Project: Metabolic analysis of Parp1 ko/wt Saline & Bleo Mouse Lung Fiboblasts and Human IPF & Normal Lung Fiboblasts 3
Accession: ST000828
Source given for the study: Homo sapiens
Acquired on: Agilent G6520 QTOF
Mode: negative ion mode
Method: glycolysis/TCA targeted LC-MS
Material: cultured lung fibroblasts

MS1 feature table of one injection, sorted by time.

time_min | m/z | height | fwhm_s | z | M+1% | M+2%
27.38 | 940.006 | 6.0e2 | 7 | - | - | -
27.38 | 665.331 | 4.4e2 | 8 | - | - | -
27.40 | 249.159 | 8.8e2 | 14 | - | - | -
27.40 | 263.056 | 8.2e2 | 6 | - | - | -
27.40 | 380.984 | 6.2e2 | 21 | - | - | -
27.40 | 112.985 | 4.6e2 | 24 | - | - | -
27.42 | 1007.988 | 7.6e2 | 8 | - | - | -
27.42 | 663.351 | 6.0e2 | 8 | - | - | -
27.43 | 501.261 | 5.5e2 | 28 | - | - | -
27.43 | 310.896 | 5.2e2 | 13 | - | - | -
27.43 | 1046.004 | 4.8e2 | 12 | - | - | -
27.45 | 269.242 | 8.2e2 | 5 | - | - | -
27.45 | 271.084 | 5.8e2 | 19 | - | - | -
27.45 | 116.072 | 4.8e2 | 13 | - | - | -
27.45 | 430.971 | 4.4e2 | 15 | - | - | -
27.47 | 233.923 | 9.9e2 | 45 | - | - | -
27.47 | 219.841 | 5.1e2 | 16 | - | - | -
27.48 | 177.038 | 6.4e2 | 16 | - | - | -
27.50 | 339.031 | 6.2e2 | 18 | - | - | -
27.50 | 1010.029 | 6.1e2 | 15 | - | - | -
27.50 | 219.845 | 5.5e2 | 14 | - | - | -
27.50 | 693.968 | 4.8e2 | 25 | - | - | -
27.52 | 470.253 | 6.2e2 | 41 | - | - | -
27.52 | 274.053 | 4.8e2 | 15 | - | - | -
27.53 | 116.999 | 5.2e2 | 10 | - | - | -
27.53 | 461.282 | 5.0e2 | 9 | - | - | -
27.53 | 113.018 | 4.7e2 | 6 | - | - | -
27.53 | 294.180 | 4.4e2 | 18 | - | - | -
27.55 | 581.959 | 8.7e2 | 37 | - | - | -
27.55 | 1177.240 | 6.9e2 | 10 | - | - | -
27.55 | 257.238 | 6.8e2 | 35 | - | - | -
27.55 | 280.981 | 5.3e2 | 13 | - | - | -
27.57 | 192.068 | 6.7e2 | 14 | - | - | -
27.57 | 444.234 | 6.1e2 | 26 | - | - | -
27.57 | 132.997 | 4.4e2 | 10 | - | - | -
27.58 | 250.040 | 4.4e2 | 14 | - | - | -
27.60 | 257.923 | 7.5e2 | 24 | - | - | -
27.60 | 274.049 | 7.2e2 | 10 | - | - | -
27.60 | 513.292 | 6.1e2 | 26 | - | - | -
27.60 | 292.892 | 5.7e2 | 9 | - | - | -
27.60 | 332.917 | 4.9e2 | 19 | - | - | -
27.60 | 211.063 | 4.4e2 | 18 | - | - | -
27.62 | 248.046 | 8.1e2 | 12 | - | - | -
27.62 | 488.282 | 5.5e2 | 34 | - | - | -
27.62 | 330.975 | 5.1e2 | 36 | - | - | -
27.62 | 297.244 | 4.8e2 | 7 | - | - | -
27.63 | 345.087 | 6.2e2 | 18 | - | - | -
27.63 | 663.338 | 5.5e2 | 22 | - | - | -
27.63 | 472.240 | 4.9e2 | 8 | - | - | -
27.65 | 116.971 | 8.0e2 | 27 | - | - | -
27.65 | 136.892 | 7.8e2 | 11 | - | - | -
27.65 | 728.997 | 6.7e2 | 25 | - | - | -
27.65 | 294.176 | 4.7e2 | 11 | - | - | -
27.65 | 276.930 | 4.5e2 | 6 | - | - | -
27.67 | 257.820 | 7.2e2 | 13 | - | - | -
27.67 | 314.906 | 5.5e2 | 19 | - | - | -
27.68 | 171.101 | 8.6e2 | 14 | - | - | -
27.68 | 274.052 | 6.0e2 | 8 | - | - | -
27.68 | 259.922 | 5.2e2 | 14 | - | - | -
27.72 | 390.248 | 4.4e2 | 5 | - | - | -
27.73 | 263.054 | 6.3e2 | 7 | - | - | -
27.73 | 444.967 | 5.3e2 | 7 | - | - | -
27.73 | 503.277 | 4.8e2 | 8 | - | - | -
27.75 | 209.064 | 5.8e2 | 9 | - | - | -
27.77 | 336.897 | 9.9e2 | 28 | - | - | -
27.77 | 186.973 | 6.0e2 | 35 | - | - | -
27.77 | 211.931 | 4.9e2 | 13 | - | - | -
27.78 | 1008.004 | 6.0e2 | 28 | - | - | -
27.80 | 271.157 | 9.4e2 | 56 | - | - | -
27.80 | 423.092 | 7.0e2 | 29 | - | - | -
27.80 | 249.975 | 5.3e2 | 34 | - | - | -
27.80 | 297.242 | 5.0e2 | 11 | - | - | -
27.82 | 174.988 | 9.4e2 | 11 | - | - | -
27.82 | 112.986 | 5.3e2 | 5 | - | - | -
27.83 | 248.048 | 7.9e2 | 6 | - | - | -
27.83 | 364.889 | 6.4e2 | 35 | - | - | -
27.83 | 249.159 | 5.8e2 | 14 | - | - | -
27.83 | 219.845 | 5.5e2 | 20 | - | - | -
27.85 | 194.908 | 8.6e2 | 26 | - | - | -
27.85 | 489.284 | 5.8e2 | 16 | - | - | -
27.87 | 332.915 | 6.5e2 | 17 | - | - | -
27.87 | 136.889 | 4.7e2 | 13 | - | - | -
27.87 | 982.724 | 4.6e2 | 8 | - | - | -
27.87 | 472.248 | 4.3e2 | 8 | - | - | -
27.88 | 212.929 | 5.5e2 | 30 | - | - | -
27.88 | 183.007 | 5.2e2 | 13 | - | - | -
27.90 | 286.104 | 4.9e2 | 6 | - | - | -
27.90 | 999.018 | 4.5e2 | 23 | - | - | -
27.92 | 345.086 | 8.4e2 | 17 | - | - | -
27.92 | 257.922 | 7.1e2 | 10 | - | - | -
27.92 | 981.783 | 5.6e2 | 9 | - | - | -
27.92 | 1177.246 | 5.1e2 | 18 | - | - | -
27.92 | 156.942 | 5.1e2 | 16 | - | - | -
27.92 | 380.982 | 4.7e2 | 11 | - | - | -
27.93 | 255.821 | 9.6e2 | 8 | - | - | -
27.93 | 292.890 | 7.4e2 | 18 | - | - | -
27.93 | 121.030 | 6.4e2 | 5 | - | - | -
27.93 | 423.087 | 6.3e2 | 9 | - | - | -
27.93 | 1007.988 | 5.6e2 | 8 | - | - | -
27.93 | 341.018 | 5.3e2 | 6 | - | - | -
